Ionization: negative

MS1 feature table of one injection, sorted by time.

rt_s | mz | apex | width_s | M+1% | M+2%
838 | 145.963 | 4.4e0 | 8 | - | -
839 | 201.887 | 2.6e1 | 30 | - | -
839 | 342.850 | 2.1e1 | 15 | - | -
839 | 104.929 | 9.7e0 | 7 | - | -
839 | 180.938 | 9.1e0 | 20 | - | -
839 | 192.885 | 8.1e0 | 8 | - | -
840 | 136.892 | 1.8e1 | 9 | - | -
840 | 189.849 | 1.4e1 | 11 | - | -
840 | 142.898 | 1.4e1 | 12 | - | -
840 | 140.896 | 1.3e1 | 24 | - | -
840 | 187.879 | 9.2e0 | 18 | - | -
840 | 166.885 | 9.1e0 | 9 | - | -
840 | 182.933 | 5.1e0 | 10 | - | -
840 | 968.434 | 5.1e0 | 14 | - | -
841 | 112.982 | 2.4e1 | 40 | - | -
841 | 736.498 | 1.6e1 | 4 | - | -
841 | 238.865 | 1.4e1 | 6 | - | -
841 | 429.788 | 1.3e1 | 6 | - | -
843 | 167.962 | 1.0e1 | 7 | - | -
843 | 178.938 | 6.1e0 | 7 | - | -
844 | 564.697 | 1.9e1 | 13 | - | -
844 | 714.181 | 1.0e1 | 13 | - | -
845 | 262.814 | 1.8e1 | 7 | - | -
846 | 127.925 | 1.0e1 | 13 | - | -
847 | 104.925 | 1.2e1 | 13 | - | -
847 | 114.933 | 1.0e1 | 11 | - | -
847 | 320.739 | 8.1e0 | 12 | - | -
847 | 994.386 | 4.1e0 | 7 | - | -
848 | 117.924 | 3.1e1 | 23 | - | -
848 | 144.886 | 2.2e1 | 12 | - | -
848 | 113.922 | 1.1e1 | 5 | - | -
849 | 202.887 | 3.0e1 | 42 | - | -
849 | 117.921 | 2.7e1 | 9 | - | -
849 | 206.875 | 1.2e1 | 11 | - | -
849 | 270.776 | 1.1e1 | 9 | - | -
850 | 158.892 | 2.3e1 | 6 | - | -
850 | 102.930 | 2.1e1 | 15 | - | -
852 | 201.884 | 2.1e1 | 14 | - | -
852 | 145.893 | 1.0e1 | 8 | - | -
853 | 713.167 | 1.6e1 | 16 | 49 | -
853 | 126.901 | 1.6e1 | 11 | - | -
853 | 143.895 | 1.3e1 | 17 | - | -
853 | 318.749 | 1.0e1 | 14 | - | -
854 | 204.881 | 1.4e1 | 7 | - | -
854 | 169.871 | 9.1e0 | 8 | - | -
856 | 174.861 | 3.5e1 | 33 | - | -
856 | 256.820 | 1.6e1 | 23 | - | -
856 | 270.861 | 1.0e1 | 10 | - | -
858 | 102.933 | 2.7e1 | 31 | - | -
858 | 127.925 | 1.2e1 | 8 | - | -
858 | 260.807 | 1.2e1 | 8 | - | -
858 | 167.967 | 8.1e0 | 10 | - | -
859 | 706.433 | 1.3e1 | 7 | - | -
859 | 245.859 | 7.6e0 | 8 | - | -
860 | 156.888 | 3.0e1 | 6 | - | -
860 | 101.929 | 1.8e1 | 37 | - | -
861 | 160.931 | 1.5e1 | 8 | - | -
861 | 274.782 | 9.5e0 | 5 | - | -
862 | 190.887 | 8.1e0 | 11 | - | -
864 | 201.891 | 1.7e1 | 15 | - | -
867 | 198.892 | 2.8e1 | 38 | - | -
867 | 243.853 | 1.7e1 | 6 | - | -
867 | 140.900 | 1.3e1 | 9 | - | -
867 | 238.855 | 9.8e0 | 7 | - | -
870 | 180.934 | 2.2e1 | 7 | - | -
870 | 714.162 | 1.0e1 | 9 | - | -
871 | 486.275 | 9.1e0 | 12 | - | -
872 | 146.892 | 2.5e1 | 12 | - | -
873 | 102.964 | 1.0e1 | 5 | - | -
873 | 148.895 | 6.1e0 | 14 | - | -
874 | 201.887 | 2.4e1 | 24 | - | -
874 | 189.850 | 1.1e1 | 12 | - | -
874 | 706.449 | 1.0e1 | 12 | - | -
874 | 583.096 | 6.1e0 | 8 | - | -
875 | 342.836 | 1.4e1 | 6 | - | -
875 | 180.851 | 1.1e1 | 8 | - | -
876 | 144.921 | 2.1e1 | 31 | - | -
877 | 126.901 | 1.7e1 | 17 | - | -
877 | 409.237 | 1.4e1 | 5 | - | -
880 | 136.889 | 1.7e1 | 16 | - | -
880 | 320.745 | 1.1e1 | 12 | - | -
880 | 158.936 | 9.1e0 | 6 | - | -
880 | 132.917 | 8.1e0 | 8 | - | -
881 | 293.169 | 9.6e0 | 7 | - | -
882 | 146.896 | 2.4e1 | 32 | - | -
882 | 713.170 | 2.2e1 | 8 | - | -
882 | 113.927 | 1.7e1 | 10 | - | -
882 | 342.843 | 1.5e1 | 13 | - | -
882 | 925.219 | 1.4e1 | 10 | - | -
882 | 125.927 | 1.3e1 | 30 | - | -
883 | 705.431 | 2.2e1 | 12 | - | -
883 | 169.873 | 1.3e1 | 21 | - | -
884 | 485.271 | 2.7e1 | 14 | - | -
884 | 238.864 | 2.1e1 | 14 | - | -
885 | 101.963 | 2.0e1 | 18 | - | -
885 | 237.869 | 9.1e0 | 8 | - | -
887 | 144.916 | 2.8e1 | 26 | - | -
888 | 178.839 | 1.4e1 | 7 | - | -
889 | 144.886 | 3.1e1 | 11 | - | -
889 | 246.857 | 1.9e1 | 6 | - | -
